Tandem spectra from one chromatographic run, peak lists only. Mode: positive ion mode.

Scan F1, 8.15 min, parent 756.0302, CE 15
mass/charge: 739.518, 611.918, 120.081, 84.082, 730.076, 658.123, 723.380, 655.979, 623.311, 70.065, 712.804, 744.628, 707.306, 744.781, 692.544, 753.954, 129.102, 660.616
INTENSITY: 100, 98, 94, 85, 83, 73, 68, 59, 56, 55, 54, 52, 52, 52, 51, 49, 47, 47

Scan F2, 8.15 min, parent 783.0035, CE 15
mass/charge: 120.082, 129.103, 86.097, 777.233, 136.075, 765.018, 657.814, 756.383, 679.677, 760.678, 754.399, 110.072, 84.082, 769.016, 720.688, 70.066, 771.227, 775.077
INTENSITY: 100, 99, 86, 82, 66, 63, 63, 63, 60, 59, 57, 51, 51, 50, 49, 47, 46, 46

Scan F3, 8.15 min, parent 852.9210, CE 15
mass/charge: 832.903, 781.864, 851.419, 836.161, 813.859, 829.167, 813.228, 792.353, 812.853, 129.103, 642.494, 842.150, 849.719, 844.479, 839.030, 843.126, 809.990, 120.082
INTENSITY: 100, 90, 72, 72, 71, 68, 67, 63, 63, 62, 62, 56, 55, 54, 52, 49, 49, 49

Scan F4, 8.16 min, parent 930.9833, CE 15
mass/charge: 928.246, 915.817, 898.368, 929.466, 871.401, 919.665, 889.219, 924.061, 907.778, 845.732, 928.587, 929.150, 889.461, 919.766, 929.360, 846.336, 889.616, 785.758
INTENSITY: 100, 68, 63, 61, 54, 54, 53, 52, 52, 50, 46, 42, 42, 41, 40, 40, 38, 38

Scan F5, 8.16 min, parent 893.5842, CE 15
mass/charge: 835.412, 129.103, 120.082, 850.446, 891.782, 869.942, 846.581, 891.598, 869.316, 882.028, 86.097, 893.589, 863.747, 110.072, 837.641, 713.451, 70.066, 890.097
INTENSITY: 100, 89, 76, 66, 65, 64, 57, 54, 52, 50, 49, 49, 49, 46, 46, 46, 45, 45

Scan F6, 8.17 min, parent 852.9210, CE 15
mass/charge: 839.468, 748.258, 737.144, 837.452, 120.081, 769.767, 86.098, 836.986, 159.092, 835.071, 136.076, 782.038, 794.795, 819.495, 129.101, 806.086, 849.236, 836.940
INTENSITY: 100, 89, 86, 72, 66, 62, 56, 49, 48, 48, 47, 44, 43, 43, 41, 40, 39, 39

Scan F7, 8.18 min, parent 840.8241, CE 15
mass/charge: 831.850, 189.041, 808.050, 196.963, 726.696, 751.828, 93.131, 797.717, 838.450, 324.849, 129.102, 120.082, 187.937, 69.885, 128.996, 109.078, 771.614, 84.081
INTENSITY: 100, 93, 73, 63, 61, 59, 55, 54, 52, 51, 50, 49, 48, 47, 46, 46, 46, 45

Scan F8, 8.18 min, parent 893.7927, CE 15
mass/charge: 835.484, 820.419, 129.103, 888.070, 84.081, 888.869, 86.097, 892.291, 858.169, 833.049, 120.082, 681.282, 733.001, 791.281, 714.799, 811.042, 784.214, 851.376
INTENSITY: 100, 93, 90, 88, 80, 75, 72, 72, 71, 66, 65, 60, 59, 55, 54, 54, 52, 50

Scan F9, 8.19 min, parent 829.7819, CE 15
mass/charge: 645.059, 129.103, 310.730, 120.081, 792.885, 70.066, 136.078, 766.270, 782.937, 815.504, 738.205, 798.603, 821.437, 746.907, 799.559, 781.264, 779.768, 808.802
INTENSITY: 100, 93, 70, 67, 61, 61, 59, 55, 55, 54, 54, 52, 52, 51, 51, 50, 48, 48

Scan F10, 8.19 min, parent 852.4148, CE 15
mass/charge: 120.082, 827.894, 136.077, 774.922, 129.104, 767.916, 832.866, 731.590, 813.414, 86.097, 830.962, 815.529, 792.159, 847.557, 843.998, 849.784, 808.749, 788.688
INTENSITY: 100, 96, 74, 72, 70, 66, 64, 56, 54, 53, 53, 49, 47, 47, 45, 45, 41, 41

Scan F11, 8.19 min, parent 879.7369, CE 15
mass/charge: 110.018, 863.227, 858.537, 791.817, 86.097, 120.082, 826.003, 787.618, 705.834, 849.849, 867.944, 129.104, 827.148, 810.331, 788.715, 801.775, 811.455, 761.837
INTENSITY: 100, 79, 75, 65, 59, 59, 56, 55, 51, 49, 49, 48, 48, 44, 44, 43, 43, 43

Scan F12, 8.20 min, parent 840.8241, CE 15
mass/charge: 671.530, 120.082, 831.370, 825.873, 129.103, 824.504, 70.066, 84.081, 136.076, 813.965, 86.097, 777.699, 826.960, 832.551, 723.151, 110.072, 816.135, 828.870
INTENSITY: 100, 96, 92, 90, 87, 86, 85, 80, 76, 73, 71, 69, 64, 62, 58, 58, 57, 53

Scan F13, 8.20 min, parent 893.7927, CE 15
mass/charge: 129.103, 866.489, 891.728, 850.439, 120.081, 892.154, 853.841, 842.494, 891.144, 86.097, 822.425, 864.628, 814.213, 880.660, 84.082, 862.754, 110.073, 822.967
INTENSITY: 100, 88, 71, 60, 50, 50, 45, 44, 44, 43, 42, 40, 40, 39, 38, 38, 38, 37

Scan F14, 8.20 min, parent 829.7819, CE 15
mass/charge: 728.673, 120.081, 809.681, 86.097, 824.972, 110.072, 741.098, 159.094, 751.385, 129.103, 136.076, 756.599, 764.251, 820.681, 760.154, 814.911, 826.766, 776.852
INTENSITY: 100, 100, 82, 79, 74, 73, 73, 72, 72, 71, 70, 70, 70, 67, 64, 64, 62, 60

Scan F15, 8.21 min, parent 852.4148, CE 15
mass/charge: 120.082, 136.076, 86.097, 129.103, 739.443, 793.722, 239.992, 705.776, 850.263, 803.999, 850.492, 70.066, 842.791, 741.730, 725.516, 808.881, 843.827, 727.166
INTENSITY: 100, 98, 90, 79, 76, 75, 71, 70, 65, 63, 63, 62, 61, 60, 55, 54, 53, 51

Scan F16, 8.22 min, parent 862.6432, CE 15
mass/charge: 822.752, 834.418, 805.476, 849.804, 860.650, 123.954, 109.962, 117.043, 856.118, 173.018, 855.291, 819.916, 185.033, 839.658, 146.129, 194.239, 827.613, 70.040
INTENSITY: 100, 92, 76, 74, 71, 70, 65, 64, 62, 61, 60, 59, 59, 58, 57, 57, 56, 54

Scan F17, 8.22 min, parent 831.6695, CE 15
mass/charge: 823.362, 820.179, 800.047, 120.082, 733.868, 809.292, 86.097, 797.017, 757.282, 827.649, 827.420, 129.103, 826.075, 826.705, 819.839, 110.072, 790.786, 809.816
INTENSITY: 100, 89, 88, 87, 70, 68, 65, 62, 61, 61, 59, 56, 54, 54, 48, 46, 45, 45

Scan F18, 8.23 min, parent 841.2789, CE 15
mass/charge: 732.007, 84.082, 129.103, 120.082, 775.600, 828.457, 136.077, 86.097, 784.840, 768.746, 270.332, 837.708, 70.066, 832.931, 777.303, 783.102, 829.221, 834.773
INTENSITY: 100, 92, 76, 76, 63, 61, 59, 58, 55, 54, 53, 50, 49, 49, 48, 46, 45, 45

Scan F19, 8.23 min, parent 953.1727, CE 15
mass/charge: 874.066, 937.189, 948.547, 951.249, 940.674, 950.409, 943.897, 944.660, 86.097, 949.225, 948.204, 723.694, 876.342, 136.077, 879.227, 857.027, 951.228, 941.402
INTENSITY: 100, 85, 83, 83, 78, 75, 74, 71, 71, 70, 65, 64, 61, 58, 56, 56, 56, 56

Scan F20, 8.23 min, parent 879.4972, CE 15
mass/charge: 747.129, 86.098, 865.387, 863.757, 830.548, 129.103, 866.736, 70.066, 736.413, 804.823, 831.693, 860.282, 875.189, 853.885, 868.278, 836.914, 110.072, 845.338
INTENSITY: 100, 84, 83, 75, 72, 70, 69, 67, 63, 62, 60, 58, 57, 56, 54, 50, 48, 47

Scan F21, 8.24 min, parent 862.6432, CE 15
mass/charge: 120.082, 784.375, 129.104, 860.679, 787.378, 836.169, 853.064, 825.431, 136.077, 839.000, 824.523, 86.098, 818.479, 847.547, 848.035, 850.755, 706.348, 766.781
INTENSITY: 100, 95, 87, 83, 70, 70, 68, 63, 56, 56, 56, 55, 54, 54, 49, 48, 46, 45

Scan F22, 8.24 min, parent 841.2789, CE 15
mass/charge: 120.082, 809.190, 129.102, 750.261, 830.089, 84.082, 86.097, 829.950, 806.225, 136.077, 832.355, 717.935, 828.985, 815.428, 748.782, 748.895, 719.391, 834.083
INTENSITY: 100, 92, 88, 70, 63, 60, 59, 57, 55, 51, 49, 48, 46, 45, 43, 43, 42, 40

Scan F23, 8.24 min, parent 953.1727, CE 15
mass/charge: 930.306, 926.756, 823.693, 870.588, 927.083, 931.466, 826.140, 951.525, 948.951, 808.529, 922.843, 935.715, 822.685, 950.400, 84.082, 947.911, 864.002, 129.104
INTENSITY: 100, 87, 80, 71, 70, 67, 58, 58, 57, 57, 50, 48, 48, 48, 40, 40, 39, 39

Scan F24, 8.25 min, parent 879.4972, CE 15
mass/charge: 863.269, 129.103, 819.840, 791.940, 136.077, 827.900, 851.908, 860.517, 858.114, 86.097, 877.261, 120.082, 70.065, 774.140, 798.198, 830.867, 759.456, 814.412
INTENSITY: 100, 88, 85, 83, 82, 76, 76, 76, 73, 72, 68, 66, 63, 57, 56, 56, 55, 54

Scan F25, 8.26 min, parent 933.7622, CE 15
mass/charge: 853.424, 906.698, 902.577, 892.154, 912.596, 818.159, 927.406, 890.235, 859.561, 724.099, 57.037, 928.864, 81.040, 141.891, 78.998, 133.103, 902.065, 894.731
INTENSITY: 100, 83, 72, 70, 70, 69, 58, 55, 52, 50, 50, 48, 48, 48, 46, 46, 45, 45

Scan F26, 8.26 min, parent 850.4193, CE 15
mass/charge: 716.607, 136.076, 129.103, 801.653, 821.564, 825.684, 713.833, 844.401, 807.913, 86.098, 84.081, 753.276, 120.080, 834.148, 848.591, 762.587, 843.280, 839.872
INTENSITY: 100, 91, 83, 81, 80, 75, 72, 68, 64, 64, 63, 62, 61, 60, 60, 55, 55, 55

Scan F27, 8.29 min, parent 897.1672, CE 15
mass/charge: 895.227, 848.498, 867.037, 883.584, 136.076, 822.397, 863.173, 765.349, 120.082, 781.415, 833.146, 786.004, 887.212, 795.672, 736.105, 795.239, 879.427, 680.787
INTENSITY: 100, 61, 61, 59, 55, 53, 53, 51, 49, 44, 43, 41, 41, 40, 40, 37, 37, 36

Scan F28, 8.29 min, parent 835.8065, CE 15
mass/charge: 129.103, 120.082, 729.028, 813.834, 86.097, 755.590, 816.878, 804.934, 749.542, 831.730, 787.015, 815.667, 110.072, 70.065, 736.805, 84.044, 819.635, 803.177
INTENSITY: 100, 92, 85, 80, 69, 69, 62, 62, 59, 57, 57, 53, 53, 52, 52, 52, 52, 51

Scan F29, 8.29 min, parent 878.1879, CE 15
mass/charge: 875.520, 869.982, 787.614, 857.820, 136.076, 86.097, 769.832, 866.953, 120.081, 623.472, 875.811, 784.262, 864.841, 816.559, 868.751, 795.108, 806.103, 226.119
INTENSITY: 100, 83, 70, 61, 52, 51, 49, 48, 47, 46, 46, 45, 42, 42, 42, 42, 41, 41

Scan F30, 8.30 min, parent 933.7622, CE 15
mass/charge: 915.010, 839.451, 932.120, 919.126, 868.157, 821.346, 899.833, 910.606, 749.686, 931.513, 860.377, 926.437, 856.400, 897.994, 930.755, 903.578, 818.615, 818.372
INTENSITY: 100, 97, 92, 68, 66, 60, 58, 58, 56, 50, 48, 46, 46, 46, 44, 43, 43, 41

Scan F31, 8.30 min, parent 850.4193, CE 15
mass/charge: 129.103, 837.109, 821.068, 832.304, 86.096, 833.429, 817.706, 816.534, 838.324, 807.925, 752.830, 120.082, 771.941, 669.823, 814.930, 136.077, 817.918, 689.683
INTENSITY: 100, 79, 78, 73, 61, 54, 53, 53, 51, 50, 49, 49, 48, 46, 44, 44, 42, 41

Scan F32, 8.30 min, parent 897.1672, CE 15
mass/charge: 891.737, 871.863, 712.221, 766.214, 820.307, 882.176, 129.103, 894.145, 864.018, 863.276, 855.421, 858.210, 888.576, 893.771, 84.081, 878.878, 775.598, 828.894
INTENSITY: 100, 81, 72, 60, 59, 57, 56, 55, 55, 55, 52, 50, 49, 45, 45, 44, 44, 41

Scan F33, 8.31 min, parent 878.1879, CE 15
mass/charge: 129.103, 86.097, 120.081, 136.077, 813.209, 870.519, 714.193, 755.603, 834.911, 110.072, 821.018, 812.411, 771.734, 818.942, 759.780, 812.187, 856.288, 794.010
INTENSITY: 100, 84, 79, 76, 74, 74, 70, 68, 67, 66, 65, 63, 62, 62, 61, 61, 52, 51

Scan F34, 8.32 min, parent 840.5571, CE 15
mass/charge: 818.509, 55.006, 808.454, 129.103, 77.890, 84.082, 56.909, 72.941, 66.985, 52.970, 69.067, 53.007, 175.040, 782.648, 831.421, 76.014, 157.899, 73.927
INTENSITY: 100, 89, 81, 80, 76, 75, 75, 73, 64, 62, 61, 60, 60, 60, 57, 56, 56, 55

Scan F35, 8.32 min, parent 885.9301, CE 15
mass/charge: 120.082, 881.940, 129.104, 829.583, 824.651, 794.453, 719.037, 879.992, 883.882, 136.077, 878.802, 698.709, 757.772, 882.350, 836.459, 856.706, 70.066, 860.600
INTENSITY: 100, 93, 74, 67, 66, 52, 51, 50, 49, 47, 44, 44, 43, 41, 40, 40, 40, 38

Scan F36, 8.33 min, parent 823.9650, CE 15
mass/charge: 129.104, 136.076, 120.081, 110.073, 773.862, 806.256, 84.082, 816.704, 766.331, 70.066, 186.033, 766.748, 311.115, 86.097, 762.367, 729.881, 799.629, 706.657
INTENSITY: 100, 81, 81, 64, 63, 61, 58, 56, 55, 55, 54, 54, 46, 46, 41, 40, 39, 38

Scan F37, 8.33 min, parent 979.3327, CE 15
mass/charge: 838.386, 948.938, 966.775, 969.538, 977.485, 901.121, 890.274, 926.783, 977.460, 878.262, 969.399, 798.671, 974.824, 817.846, 781.992, 899.540, 956.939, 971.068
INTENSITY: 100, 71, 63, 60, 56, 55, 50, 50, 49, 48, 48, 48, 48, 47, 46, 46, 46, 42

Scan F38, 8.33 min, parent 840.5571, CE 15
mass/charge: 129.103, 120.082, 84.081, 86.098, 745.552, 691.641, 827.362, 808.348, 70.066, 749.980, 794.945, 830.772, 830.439, 835.251, 838.330, 734.481, 136.075, 823.371
INTENSITY: 100, 95, 79, 78, 75, 68, 60, 57, 55, 49, 49, 48, 45, 45, 45, 43, 42, 41

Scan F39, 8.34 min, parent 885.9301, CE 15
mass/charge: 846.657, 120.082, 864.240, 789.533, 711.656, 869.725, 859.091, 86.097, 848.111, 110.072, 877.538, 858.357, 876.516, 823.809, 797.187, 812.740, 883.520, 773.432
INTENSITY: 100, 97, 83, 80, 80, 72, 72, 65, 63, 62, 62, 61, 59, 58, 58, 57, 56, 55

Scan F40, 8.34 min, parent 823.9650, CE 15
mass/charge: 120.082, 84.081, 136.076, 86.098, 798.524, 821.592, 693.649, 818.616, 820.449, 72.081, 129.102, 813.867, 817.122, 818.469, 788.531, 815.546, 808.121, 813.740
INTENSITY: 100, 82, 76, 54, 52, 51, 47, 45, 45, 45, 44, 41, 39, 38, 36, 36, 34, 34

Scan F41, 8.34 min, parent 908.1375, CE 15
mass/charge: 129.103, 856.425, 866.717, 757.715, 784.718, 905.355, 70.067, 120.081, 865.073, 86.098, 722.077, 879.346, 866.167, 898.318, 873.742, 888.145, 897.856, 787.652
INTENSITY: 100, 91, 89, 89, 88, 88, 85, 82, 79, 77, 77, 74, 74, 73, 73, 71, 67, 65

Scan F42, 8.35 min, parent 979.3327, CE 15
mass/charge: 974.967, 958.022, 962.502, 920.893, 950.184, 929.694, 901.838, 969.338, 954.049, 976.812, 954.967, 950.624, 922.160, 962.420, 944.781, 971.981, 842.623, 948.189
INTENSITY: 100, 81, 68, 65, 64, 54, 46, 45, 45, 44, 44, 43, 42, 42, 40, 40, 39, 39

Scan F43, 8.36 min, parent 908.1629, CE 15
mass/charge: 795.857, 862.402, 54.912, 895.986, 122.056, 58.897, 70.053, 848.054, 95.117, 847.195, 76.086, 824.027, 229.008, 87.955, 67.010, 871.283, 86.097, 889.603
INTENSITY: 100, 87, 71, 70, 68, 68, 65, 60, 59, 58, 57, 57, 55, 52, 52, 52, 50, 50

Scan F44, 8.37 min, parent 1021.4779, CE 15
mass/charge: 139.098, 976.381, 832.063, 1001.536, 1019.667, 1019.797, 840.404, 956.290, 968.019, 973.170, 975.119, 968.541, 1000.409, 1004.084, 997.245, 993.253, 875.190, 1018.891
INTENSITY: 100, 96, 92, 79, 70, 67, 58, 58, 56, 54, 54, 52, 51, 49, 49, 48, 48, 46

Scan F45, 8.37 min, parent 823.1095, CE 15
mass/charge: 86.097, 803.670, 129.103, 749.313, 790.518, 136.077, 120.083, 818.703, 786.828, 817.640, 70.065, 817.199, 781.287, 778.763, 815.396, 84.081, 819.489, 746.174
INTENSITY: 100, 98, 89, 79, 74, 73, 66, 60, 60, 59, 52, 52, 51, 50, 49, 48, 47, 46

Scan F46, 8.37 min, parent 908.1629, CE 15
mass/charge: 898.032, 884.057, 861.831, 786.908, 903.760, 896.271, 882.698, 703.712, 894.469, 825.791, 86.096, 877.051, 805.232, 856.386, 887.471, 902.312, 803.379, 878.219
INTENSITY: 100, 88, 76, 65, 60, 59, 59, 59, 59, 56, 56, 54, 53, 49, 48, 45, 45, 45

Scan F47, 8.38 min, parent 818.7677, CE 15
mass/charge: 120.081, 686.769, 816.759, 86.097, 136.077, 70.066, 684.581, 793.928, 129.103, 776.628, 766.166, 758.406, 815.317, 681.631, 750.070, 756.693, 797.075, 110.072
INTENSITY: 100, 85, 77, 70, 70, 69, 68, 68, 67, 67, 66, 65, 63, 61, 61, 58, 57, 55

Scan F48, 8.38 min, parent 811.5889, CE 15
mass/charge: 809.587, 805.430, 120.081, 744.523, 84.081, 691.923, 136.078, 70.066, 717.974, 129.102, 716.820, 776.745, 713.192, 86.097, 733.374, 751.153, 739.431, 806.140
INTENSITY: 100, 82, 78, 74, 74, 73, 72, 68, 66, 65, 65, 54, 51, 46, 46, 46, 45, 45

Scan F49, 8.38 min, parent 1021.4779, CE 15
mass/charge: 1021.471, 207.014, 904.115, 1013.121, 1009.666, 979.458, 968.345, 916.011, 1017.469, 914.345, 1000.614, 898.517, 769.977, 1008.964, 971.320, 1019.946, 1012.334, 948.842
INTENSITY: 100, 94, 74, 60, 59, 53, 52, 46, 45, 45, 45, 43, 43, 42, 40, 38, 38, 37

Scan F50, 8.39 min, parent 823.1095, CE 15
mass/charge: 732.858, 136.077, 796.990, 129.103, 808.420, 802.506, 86.097, 120.082, 649.914, 815.535, 807.205, 820.574, 814.505, 772.633, 746.403, 794.099, 807.923, 765.212
INTENSITY: 100, 97, 97, 93, 80, 75, 73, 71, 66, 65, 60, 58, 57, 56, 52, 43, 43, 42

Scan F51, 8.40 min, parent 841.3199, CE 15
mass/charge: 129.103, 212.060, 93.871, 90.973, 82.023, 86.097, 431.454, 163.028, 829.880, 57.089, 819.463, 279.317, 217.998, 120.082, 142.845, 822.911, 145.071, 51.951
INTENSITY: 100, 98, 91, 82, 79, 77, 75, 75, 68, 62, 60, 60, 55, 54, 51, 50, 48, 47

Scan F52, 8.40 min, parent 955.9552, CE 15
mass/charge: 887.942, 917.352, 689.830, 924.001, 863.623, 827.202, 875.566, 224.124, 954.176, 773.778, 954.237, 947.457, 902.787, 839.733, 882.000, 892.748, 723.755, 946.850
INTENSITY: 100, 89, 83, 76, 75, 70, 66, 58, 58, 57, 54, 52, 51, 50, 49, 48, 48, 46

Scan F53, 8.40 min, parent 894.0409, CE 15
mass/charge: 890.707, 859.156, 120.082, 890.392, 880.268, 129.104, 136.077, 887.007, 871.873, 894.031, 809.940, 786.071, 860.841, 891.322, 777.857, 790.907, 878.181, 839.869
INTENSITY: 100, 90, 90, 83, 80, 71, 69, 69, 62, 60, 53, 51, 49, 49, 49, 49, 48, 45

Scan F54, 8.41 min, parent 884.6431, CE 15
mass/charge: 824.082, 120.082, 871.697, 794.247, 136.077, 836.628, 84.081, 829.879, 879.133, 819.822, 768.632, 808.514, 797.007, 865.993, 159.092, 818.201, 833.715, 710.833
INTENSITY: 100, 92, 83, 79, 69, 68, 65, 65, 62, 62, 61, 60, 60, 58, 57, 56, 55, 55

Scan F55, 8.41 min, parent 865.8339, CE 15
mass/charge: 839.400, 851.973, 860.152, 863.321, 856.448, 764.726, 120.082, 859.585, 70.066, 771.511, 784.173, 129.103, 852.651, 807.562, 862.261, 819.641, 857.429, 743.067
INTENSITY: 100, 94, 85, 79, 78, 64, 61, 60, 60, 55, 49, 49, 46, 45, 45, 45, 42, 41

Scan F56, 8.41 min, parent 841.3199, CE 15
mass/charge: 84.081, 120.082, 129.102, 775.427, 818.117, 835.441, 793.061, 86.097, 758.958, 830.669, 841.328, 777.309, 825.439, 136.076, 801.386, 612.313, 717.432, 830.385
INTENSITY: 100, 92, 66, 59, 56, 49, 45, 45, 44, 39, 39, 39, 38, 37, 36, 36, 35, 34

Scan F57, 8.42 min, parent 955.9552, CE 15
mass/charge: 944.309, 927.037, 880.005, 944.164, 734.078, 777.728, 954.326, 952.462, 931.547, 129.103, 912.954, 930.852, 919.588, 835.421, 849.633, 136.076, 941.252, 947.254
INTENSITY: 100, 87, 86, 82, 79, 74, 73, 69, 68, 66, 66, 63, 59, 56, 55, 53, 53, 52

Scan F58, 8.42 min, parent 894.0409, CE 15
mass/charge: 849.134, 886.655, 129.103, 860.938, 879.139, 883.414, 84.081, 120.082, 862.130, 860.388, 887.271, 854.358, 892.445, 781.146, 835.684, 892.245, 841.606, 811.471
INTENSITY: 100, 97, 88, 83, 76, 74, 70, 64, 63, 60, 58, 57, 56, 53, 53, 52, 52, 51

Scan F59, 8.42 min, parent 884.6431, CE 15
mass/charge: 765.441, 867.513, 874.959, 120.080, 725.567, 849.245, 860.972, 869.150, 829.293, 129.104, 806.345, 637.346, 845.617, 713.723, 865.558, 84.082, 849.686, 815.634
INTENSITY: 100, 85, 78, 78, 78, 75, 74, 72, 61, 60, 59, 58, 57, 54, 54, 53, 53, 53

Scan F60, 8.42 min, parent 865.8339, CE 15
mass/charge: 849.337, 86.097, 776.900, 811.082, 136.077, 852.792, 707.645, 842.522, 120.082, 832.948, 847.267, 818.296, 743.840, 861.216, 691.854, 70.066, 84.081, 826.287
INTENSITY: 100, 84, 83, 82, 78, 74, 70, 69, 69, 66, 65, 64, 64, 64, 63, 59, 59, 59

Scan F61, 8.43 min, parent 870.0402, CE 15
mass/charge: 833.352, 864.356, 191.246, 551.961, 180.029, 856.921, 55.913, 812.380, 830.244, 136.077, 107.871, 861.527, 225.757, 795.506, 749.672, 839.954, 842.002, 866.857
INTENSITY: 100, 86, 76, 69, 60, 55, 53, 52, 52, 48, 47, 45, 44, 44, 43, 43, 43, 42

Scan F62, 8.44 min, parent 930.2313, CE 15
mass/charge: 814.013, 797.083, 887.257, 779.059, 857.487, 924.445, 774.563, 916.891, 340.267, 120.083, 788.296, 136.078, 925.433, 928.677, 167.838, 918.286, 862.786, 728.676
INTENSITY: 100, 90, 80, 70, 65, 63, 62, 59, 59, 57, 53, 52, 51, 49, 48, 47, 46, 46

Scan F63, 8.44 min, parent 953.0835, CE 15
mass/charge: 906.270, 928.477, 823.000, 775.469, 880.312, 890.024, 86.097, 932.905, 950.812, 923.992, 803.225, 883.629, 916.968, 883.818, 717.436, 755.301, 916.200, 129.103
INTENSITY: 100, 71, 70, 69, 66, 61, 52, 51, 51, 50, 49, 48, 47, 46, 46, 46, 45, 44

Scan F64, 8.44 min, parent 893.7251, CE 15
mass/charge: 129.103, 750.428, 867.217, 136.076, 120.083, 891.806, 883.223, 891.781, 790.408, 833.377, 871.379, 785.549, 693.763, 86.097, 140.180, 877.779, 804.054, 821.444
INTENSITY: 100, 78, 75, 58, 55, 52, 50, 48, 45, 45, 44, 42, 41, 41, 41, 39, 38, 35

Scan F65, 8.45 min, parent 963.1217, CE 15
mass/charge: 906.153, 952.228, 957.155, 919.485, 844.055, 961.484, 926.699, 945.668, 899.499, 942.574, 939.621, 820.786, 918.220, 952.871, 896.884, 916.141, 776.267, 928.487
INTENSITY: 100, 92, 84, 67, 64, 61, 60, 59, 55, 53, 50, 48, 48, 48, 47, 47, 46, 44

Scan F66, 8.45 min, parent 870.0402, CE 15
mass/charge: 754.774, 865.796, 862.242, 800.076, 84.082, 120.082, 837.872, 129.104, 761.061, 86.097, 850.060, 726.948, 690.680, 711.532, 797.759, 772.150, 866.949, 855.740
INTENSITY: 100, 92, 65, 58, 57, 53, 53, 51, 48, 47, 46, 46, 45, 44, 41, 39, 38, 37

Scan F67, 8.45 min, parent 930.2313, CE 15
mass/charge: 895.771, 910.005, 852.642, 871.721, 904.239, 184.887, 867.990, 767.852, 129.104, 898.956, 874.201, 755.899, 120.082, 867.661, 815.841, 909.944, 829.198, 875.491
INTENSITY: 100, 64, 63, 61, 61, 60, 58, 53, 52, 51, 50, 49, 47, 47, 47, 45, 42, 42

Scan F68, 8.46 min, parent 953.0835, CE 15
mass/charge: 949.458, 902.630, 950.674, 129.103, 678.242, 951.438, 934.170, 950.514, 911.820, 941.086, 897.000, 935.887, 805.609, 950.026, 865.894, 869.225, 856.255, 680.254
INTENSITY: 100, 86, 84, 80, 72, 66, 64, 59, 58, 55, 54, 54, 53, 52, 48, 47, 46, 46

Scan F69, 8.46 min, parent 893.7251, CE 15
mass/charge: 120.082, 129.103, 764.571, 883.449, 892.207, 717.439, 86.097, 84.082, 687.120, 829.193, 842.091, 889.834, 880.972, 795.370, 737.888, 847.353, 742.927, 717.929
INTENSITY: 100, 97, 70, 61, 59, 58, 54, 50, 48, 47, 46, 45, 43, 41, 37, 35, 35, 34

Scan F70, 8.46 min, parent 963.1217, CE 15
mass/charge: 917.683, 959.768, 958.808, 120.082, 921.143, 954.646, 938.453, 952.590, 878.462, 961.042, 950.334, 935.814, 946.542, 902.840, 816.377, 937.865, 877.049, 894.730
INTENSITY: 100, 96, 88, 82, 80, 77, 74, 73, 73, 71, 65, 62, 62, 61, 60, 58, 58, 57

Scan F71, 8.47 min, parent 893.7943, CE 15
mass/charge: 857.791, 68.070, 822.942, 891.253, 98.980, 882.328, 796.591, 223.895, 801.414, 884.555, 854.398, 83.079, 876.109, 807.527, 115.870, 821.354, 830.011, 874.303
INTENSITY: 100, 94, 82, 82, 81, 78, 78, 71, 68, 65, 61, 60, 57, 56, 55, 54, 53, 53

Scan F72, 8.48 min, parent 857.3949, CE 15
mass/charge: 782.964, 136.075, 796.808, 129.103, 86.098, 851.682, 808.464, 792.617, 812.414, 794.544, 120.081, 815.638, 854.828, 842.940, 823.056, 813.260, 703.779, 822.104
INTENSITY: 100, 98, 83, 81, 79, 69, 63, 59, 55, 54, 54, 51, 51, 50, 50, 49, 49, 48

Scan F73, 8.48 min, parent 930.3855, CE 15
mass/charge: 919.264, 839.540, 120.081, 916.558, 136.077, 310.804, 894.502, 830.112, 894.318, 925.796, 872.447, 745.524, 909.044, 742.212, 804.017, 828.273, 847.252, 906.693
INTENSITY: 100, 92, 76, 70, 69, 62, 62, 60, 59, 57, 56, 54, 53, 52, 52, 52, 51, 50

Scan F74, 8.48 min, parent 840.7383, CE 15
mass/charge: 79.926, 129.103, 825.943, 826.542, 685.843, 86.098, 84.081, 778.952, 763.290, 807.304, 717.436, 802.052, 70.065, 822.742, 817.498, 732.743, 767.487, 632.709
INTENSITY: 100, 98, 95, 81, 79, 73, 70, 65, 64, 60, 53, 52, 49, 48, 48, 48, 48, 47

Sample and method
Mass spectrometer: Waters SYNAPT G2-S
